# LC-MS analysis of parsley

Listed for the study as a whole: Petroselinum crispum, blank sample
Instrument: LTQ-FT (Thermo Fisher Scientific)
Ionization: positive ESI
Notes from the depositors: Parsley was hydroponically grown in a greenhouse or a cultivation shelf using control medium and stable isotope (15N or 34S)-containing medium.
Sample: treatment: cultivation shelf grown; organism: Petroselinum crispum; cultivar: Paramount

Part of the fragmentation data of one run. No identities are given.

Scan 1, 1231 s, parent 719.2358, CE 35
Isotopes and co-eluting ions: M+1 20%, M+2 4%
455.3604; 999 | 527.2722; 932 | 659.4248; 579 | 692.6860; 578

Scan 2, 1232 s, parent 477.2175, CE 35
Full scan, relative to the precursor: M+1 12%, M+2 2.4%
239.1195; 999 | 253.2781; 460 | 327.2444; 381 | 370.9200; 173 | 377.1590; 702 | 379.3816; 355 | 400.4819; 336 | 441.4218; 303 | 448.1847; 251 | 459.3140; 355 | 467.5489; 593

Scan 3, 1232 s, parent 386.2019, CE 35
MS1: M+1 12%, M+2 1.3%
114.9044; 241 | 182.0333; 645 | 207.1785; 324 | 245.0520; 342 | 310.0986; 200 | 310.7526; 201 | 340.3318; 999 | 350.3260; 470

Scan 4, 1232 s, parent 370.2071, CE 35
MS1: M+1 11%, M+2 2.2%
131.9838; 999 | 208.1799; 39 | 245.0806; 36 | 256.1435; 73 | 266.0969; 181 | 288.0860; 105 | 296.0325; 53 | 310.1052; 43 | 324.2598; 134 | 327.9883; 43 | 352.1522; 430 | 352.8635; 59

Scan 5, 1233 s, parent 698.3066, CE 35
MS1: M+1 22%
460.1877; 548 | 504.9182; 552 | 651.9964; 755 | 654.1709; 471 | 680.0065; 999 | 680.6199; 871

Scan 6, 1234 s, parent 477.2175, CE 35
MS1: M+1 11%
292.9772; 318 | 379.0690; 209 | 441.0154; 253 | 459.2052; 999 | 469.0139; 534

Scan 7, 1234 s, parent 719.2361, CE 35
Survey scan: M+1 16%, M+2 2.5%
379.0987; 137 | 407.9692; 212 | 527.1318; 999 | 547.4641; 162 | 653.9429; 150

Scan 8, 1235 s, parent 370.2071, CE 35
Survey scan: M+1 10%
131.9841; 999 | 296.0355; 31 | 341.2957; 75 | 342.3065; 81 | 361.0530; 41

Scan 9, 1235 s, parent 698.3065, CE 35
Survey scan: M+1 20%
425.2546; 846 | 474.4075; 637 | 528.0087; 999 | 579.0790; 853

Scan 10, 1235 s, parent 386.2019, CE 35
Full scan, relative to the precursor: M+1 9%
149.1910; 246 | 159.0964; 317 | 175.1705; 296 | 208.0949; 430 | 208.7534; 247 | 223.8819; 293 | 295.0125; 270 | 309.2870; 200 | 309.9304; 270 | 324.7519; 912 | 366.2381; 636 | 367.3293; 999 | 368.9340; 490

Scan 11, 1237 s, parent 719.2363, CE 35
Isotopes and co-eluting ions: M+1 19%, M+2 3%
346.9160; 469 | 369.1443; 683 | 418.3715; 999 | 510.8994; 933 | 527.4770; 816 | 539.2590; 823

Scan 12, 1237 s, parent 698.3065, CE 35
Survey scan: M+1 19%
358.1980; 271 | 446.4745; 250 | 631.7278; 999 | 669.1452; 768

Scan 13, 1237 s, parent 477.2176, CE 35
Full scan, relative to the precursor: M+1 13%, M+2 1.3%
182.0434; 135 | 238.8494; 103 | 284.0639; 327 | 345.1189; 361 | 379.3138; 190 | 383.2640; 435 | 417.3618; 146 | 422.7213; 103 | 435.9590; 135 | 441.1568; 81 | 459.3199; 999 | 460.5235; 211

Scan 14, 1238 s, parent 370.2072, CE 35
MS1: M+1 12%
132.0062; 999 | 145.0710; 39 | 159.9961; 31 | 190.1266; 47 | 241.7537; 99 | 265.2771; 165 | 266.0140; 98 | 267.7795; 47 | 279.0479; 39 | 280.1948; 39 | 281.0879; 39 | 293.9325; 66 | 308.0801; 61 | 324.1668; 121 | 342.3342; 61 | 352.0439; 126 | 352.9578; 69

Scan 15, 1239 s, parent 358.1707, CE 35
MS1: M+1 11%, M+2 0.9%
132.9957; 77 | 210.0060; 109 | 259.9284; 563 | 273.9380; 109 | 287.0194; 77 | 296.0576; 999 | 297.3560; 588 | 342.1068; 85 | 349.8067; 214

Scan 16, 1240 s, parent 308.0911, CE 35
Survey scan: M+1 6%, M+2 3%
129.9987; 80 | 161.9890; 245 | 178.9442; 999 | 205.9166; 34 | 233.0797; 173 | 269.7981; 32 | 290.1213; 72 | 298.6797; 80

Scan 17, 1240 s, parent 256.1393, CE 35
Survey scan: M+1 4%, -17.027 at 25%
113.9698; 64 | 155.0639; 184 | 212.2255; 35 | 238.9192; 999

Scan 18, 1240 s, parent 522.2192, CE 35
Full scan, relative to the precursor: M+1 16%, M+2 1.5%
165.0013; 201 | 182.0641; 999 | 251.2577; 39 | 314.1784; 72 | 352.2500; 128 | 477.4437; 73 | 478.3615; 44 | 504.3647; 35

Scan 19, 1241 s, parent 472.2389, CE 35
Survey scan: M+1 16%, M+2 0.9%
262.8426; 409 | 264.0109; 431 | 265.0972; 225 | 291.0425; 224 | 309.0444; 276 | 323.7739; 535 | 325.1803; 224 | 348.6641; 251 | 367.0771; 233 | 383.4121; 667 | 385.2137; 566 | 386.0201; 330 | 395.2549; 356 | 396.2897; 355 | 397.2507; 575 | 409.1497; 225 | 414.8491; 356 | 415.6729; 224 | 427.1242; 999 | 455.5389; 734

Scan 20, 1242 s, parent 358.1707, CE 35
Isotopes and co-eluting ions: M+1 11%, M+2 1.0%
178.1398; 50 | 196.2115; 41 | 208.9223; 87 | 226.0421; 34 | 258.2422; 39 | 258.8661; 192 | 294.9692; 999 | 314.2713; 34 | 340.6762; 993

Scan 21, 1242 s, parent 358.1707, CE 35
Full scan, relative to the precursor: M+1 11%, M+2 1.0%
259.8989; 53 | 296.0290; 183 | 340.4142; 999 | 341.3898; 329 | 342.0389; 38 | 350.1572; 32

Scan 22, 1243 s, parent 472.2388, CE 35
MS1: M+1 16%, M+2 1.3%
193.0018; 42 | 264.0645; 122 | 265.1142; 68 | 279.1097; 45 | 281.0592; 41 | 302.0578; 41 | 325.1234; 38 | 337.1262; 41 | 368.3087; 999 | 369.1343; 171 | 381.2845; 45 | 395.9461; 38 | 411.0202; 57 | 427.3598; 142 | 455.2420; 122

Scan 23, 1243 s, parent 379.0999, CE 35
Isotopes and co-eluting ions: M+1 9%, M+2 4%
158.1904; 45 | 206.1184; 56 | 207.0257; 48 | 217.9673; 62 | 232.2561; 63 | 233.2023; 48 | 251.0096; 100 | 305.2111; 52 | 325.3510; 66 | 336.0164; 999 | 361.2638; 41 | 362.1265; 119

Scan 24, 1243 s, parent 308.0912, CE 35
129.9448; 502 | 130.9357; 37 | 143.9948; 32 | 161.9432; 275 | 178.9567; 999 | 205.9230; 36 | 232.9664; 164 | 242.7397; 140 | 243.8013; 48 | 262.0173; 40 | 275.7161; 236 | 276.7043; 31 | 290.1875; 71 | 298.7040; 441 | 299.7099; 42

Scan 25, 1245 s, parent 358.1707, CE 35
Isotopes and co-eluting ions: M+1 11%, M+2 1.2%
114.8578; 67 | 149.9147; 30 | 178.0928; 112 | 196.1043; 41 | 208.8206; 150 | 294.3143; 93 | 294.9933; 886 | 339.9095; 258 | 340.7695; 999

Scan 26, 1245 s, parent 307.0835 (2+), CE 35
129.9413; 878 | 242.6290; 314 | 261.1475; 54 | 269.5454; 290 | 275.6318; 445 | 298.5557; 881 | 355.1561; 999 | 356.1880; 32 | 381.1062; 58 | 409.2045; 120 | 484.1724; 683 | 538.2580; 188

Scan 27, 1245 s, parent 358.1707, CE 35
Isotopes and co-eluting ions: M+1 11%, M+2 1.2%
101.9707; 30 | 105.9710; 30 | 115.8743; 41 | 136.9762; 45 | 159.9993; 39 | 177.9598; 195 | 196.1706; 257 | 211.9245; 65 | 257.2293; 52 | 259.2567; 84 | 260.0626; 30 | 291.0581; 33 | 294.8655; 142 | 295.9266; 336 | 296.7066; 95 | 314.2673; 62 | 315.3271; 84 | 341.4089; 999 | 342.0204; 291

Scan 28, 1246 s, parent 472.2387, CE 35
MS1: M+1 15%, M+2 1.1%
219.0164; 33 | 265.0771; 116 | 324.9912; 57 | 353.1209; 43 | 368.3848; 999 | 369.0446; 275 | 371.3712; 31 | 395.1153; 67 | 427.2964; 161 | 434.8511; 36 | 454.0843; 33 | 455.2865; 49

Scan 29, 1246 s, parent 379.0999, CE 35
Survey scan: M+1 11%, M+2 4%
290.0707; 40 | 321.1936; 30 | 323.8863; 52 | 334.1336; 198 | 336.0730; 999 | 370.6673; 39

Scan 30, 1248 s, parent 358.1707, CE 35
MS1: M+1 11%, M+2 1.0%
114.8651; 44 | 178.0492; 148 | 178.9562; 30 | 196.1497; 153 | 208.8916; 86 | 258.2737; 52 | 258.9058; 242 | 295.0601; 728 | 340.6598; 999

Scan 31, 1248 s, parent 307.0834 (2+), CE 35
129.9571; 928 | 242.6572; 352 | 261.1497; 35 | 269.6253; 376 | 275.5919; 518 | 289.1486; 36 | 298.5717; 927 | 355.1169; 999 | 381.1856; 82 | 409.2131; 128 | 484.1517; 683 | 538.2684; 208

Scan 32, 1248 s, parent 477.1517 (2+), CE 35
282.0135; 49 | 307.1499; 999 | 309.1139; 44 | 330.0747; 48 | 373.0009; 78 | 440.4416; 61 | 459.4622; 255

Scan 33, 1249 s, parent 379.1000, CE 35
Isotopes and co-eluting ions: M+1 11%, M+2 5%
246.9547; 41 | 289.1138; 44 | 334.1683; 33 | 336.0193; 999

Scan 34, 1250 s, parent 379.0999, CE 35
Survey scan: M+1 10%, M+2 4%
115.0431; 100 | 166.9214; 155 | 181.1318; 152 | 203.0132; 110 | 206.7676; 145 | 216.0614; 210 | 231.1421; 145 | 235.2124; 92 | 244.0923; 101 | 247.0972; 428 | 250.1302; 92 | 270.8058; 187 | 280.9968; 254 | 289.0315; 144 | 291.1329; 167 | 299.9860; 92 | 300.7096; 92 | 307.8040; 92 | 316.3592; 162 | 319.2944; 92 | 321.1974; 178 | 332.3448; 135 | 333.0397; 304 | 334.4089; 110 | 335.3069; 593 | 360.1503; 380 | 361.2037; 999

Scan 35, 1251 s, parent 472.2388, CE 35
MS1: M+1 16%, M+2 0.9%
215.1310; 61 | 264.0245; 414 | 295.2880; 98 | 324.1570; 212 | 335.6846; 105 | 337.0883; 86 | 340.6925; 99 | 353.0423; 79 | 368.1417; 272 | 375.3115; 92 | 395.0700; 48 | 426.1728; 999 | 443.1047; 85

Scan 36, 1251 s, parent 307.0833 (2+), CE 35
129.9377; 805 | 242.5503; 266 | 243.1844; 43 | 260.9773; 50 | 269.5822; 313 | 275.5609; 466 | 298.6315; 864 | 355.1447; 999 | 381.1167; 79 | 409.2370; 114 | 466.1957; 35 | 484.2413; 663 | 538.3066; 166

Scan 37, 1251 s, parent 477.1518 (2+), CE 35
270.2215; 60 | 307.1302; 999 | 336.1452; 122 | 345.1298; 72 | 389.2575; 91 | 439.8289; 54 | 447.4457; 66 | 458.3138; 66 | 459.3593; 129 | 460.2909; 79 | 613.3321; 308 | 625.9659; 104

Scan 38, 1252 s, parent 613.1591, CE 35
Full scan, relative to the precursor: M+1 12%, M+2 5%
355.1249; 671 | 409.2663; 34 | 466.2740; 40 | 484.2510; 999 | 595.3028; 179

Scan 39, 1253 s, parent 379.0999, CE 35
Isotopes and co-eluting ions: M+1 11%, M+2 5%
181.1604; 77 | 188.8810; 137 | 230.9021; 147 | 245.2442; 147 | 247.0793; 934 | 248.9899; 94 | 254.9301; 103 | 263.0457; 111 | 267.0193; 130 | 277.0601; 201 | 282.2443; 192 | 288.7073; 145 | 306.0410; 85 | 313.0479; 111 | 316.9874; 76 | 317.6904; 67 | 323.0121; 104 | 326.2108; 76 | 334.3180; 155 | 349.2108; 85 | 351.3056; 85 | 360.2898; 543 | 361.1882; 999 | 369.3273; 338

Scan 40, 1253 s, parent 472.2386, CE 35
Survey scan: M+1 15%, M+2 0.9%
145.0427; 185 | 250.1117; 167 | 258.1436; 182 | 264.0862; 863 | 295.0304; 211 | 320.9685; 152 | 335.9392; 457 | 337.0104; 168 | 408.0923; 182 | 426.2206; 999 | 428.4641; 238 | 453.3095; 171 | 454.0144; 153 | 454.7001; 312 | 455.3339; 139

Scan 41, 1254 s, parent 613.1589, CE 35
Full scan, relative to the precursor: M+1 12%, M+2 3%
355.1237; 776 | 409.2189; 40 | 466.1778; 37 | 484.2388; 999 | 538.2427; 30 | 595.3046; 205

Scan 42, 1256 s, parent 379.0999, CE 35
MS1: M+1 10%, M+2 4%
112.9470; 76 | 171.1471; 123 | 231.0393; 465 | 233.1100; 250 | 243.1891; 88 | 247.0758; 999 | 249.7639; 169 | 264.9907; 169 | 275.8423; 111 | 277.0429; 111 | 288.8865; 146 | 290.7869; 88 | 313.8106; 135 | 315.1277; 169 | 315.9027; 226 | 317.1839; 146 | 330.6701; 228 | 332.0434; 157 | 333.1182; 135 | 360.1227; 169 | 361.1209; 930 | 369.4177; 216

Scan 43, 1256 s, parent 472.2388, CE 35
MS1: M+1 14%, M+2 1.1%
251.1738; 71 | 263.9840; 372 | 277.0112; 81 | 278.0174; 66 | 323.0522; 130 | 324.3012; 264 | 325.9736; 63 | 336.1694; 136 | 340.1690; 75 | 341.0703; 46 | 360.2722; 51 | 368.2693; 325 | 380.2856; 90 | 388.1895; 42 | 396.4237; 47 | 406.2697; 61 | 408.2315; 56 | 410.0608; 58 | 425.2737; 71 | 426.1601; 999 | 453.4841; 81 | 454.2167; 131

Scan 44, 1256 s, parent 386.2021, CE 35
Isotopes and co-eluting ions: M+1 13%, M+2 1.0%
115.0876; 319 | 132.9627; 296 | 138.1050; 253 | 295.0855; 904 | 296.3053; 274 | 314.2497; 564 | 324.0396; 252 | 357.2770; 405 | 367.4133; 918 | 368.4163; 999 | 369.0747; 318 | 376.9299; 579

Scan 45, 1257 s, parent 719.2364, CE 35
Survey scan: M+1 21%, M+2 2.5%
377.1094; 999

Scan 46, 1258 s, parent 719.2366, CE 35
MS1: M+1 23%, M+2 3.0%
306.9146; 383 | 526.8660; 999 | 552.1746; 919 | 631.3229; 389 | 674.2191; 783

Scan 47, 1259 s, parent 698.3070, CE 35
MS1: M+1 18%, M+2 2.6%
324.9259; 840 | 475.8500; 624 | 549.9589; 999 | 608.9741; 693

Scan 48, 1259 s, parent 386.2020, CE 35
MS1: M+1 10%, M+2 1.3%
160.9212; 335 | 207.1777; 335 | 221.0767; 196 | 253.8016; 195 | 259.0205; 332 | 269.2173; 242 | 270.8784; 402 | 281.1693; 999 | 281.7758; 869 | 323.2559; 403 | 324.8637; 669 | 327.2527; 266 | 333.0804; 197 | 339.1786; 404 | 342.3821; 540 | 343.9800; 248 | 349.1613; 289 | 358.9345; 583 | 366.0002; 473 | 367.3458; 882 | 368.2294; 361 | 371.3777; 288

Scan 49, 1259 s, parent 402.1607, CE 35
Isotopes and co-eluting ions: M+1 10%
162.8796; 40 | 320.3893; 200 | 321.0151; 591 | 339.0887; 999 | 356.1651; 50 | 384.6926; 103

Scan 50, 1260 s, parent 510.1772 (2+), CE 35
193.1667; 863 | 215.1193; 589 | 265.3953; 873 | 378.2983; 999 | 381.1711; 865

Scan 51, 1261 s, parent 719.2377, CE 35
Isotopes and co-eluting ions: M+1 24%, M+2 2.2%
536.8720; 389 | 603.0901; 427 | 629.0652; 404 | 673.2243; 427 | 700.2916; 721 | 701.4656; 999
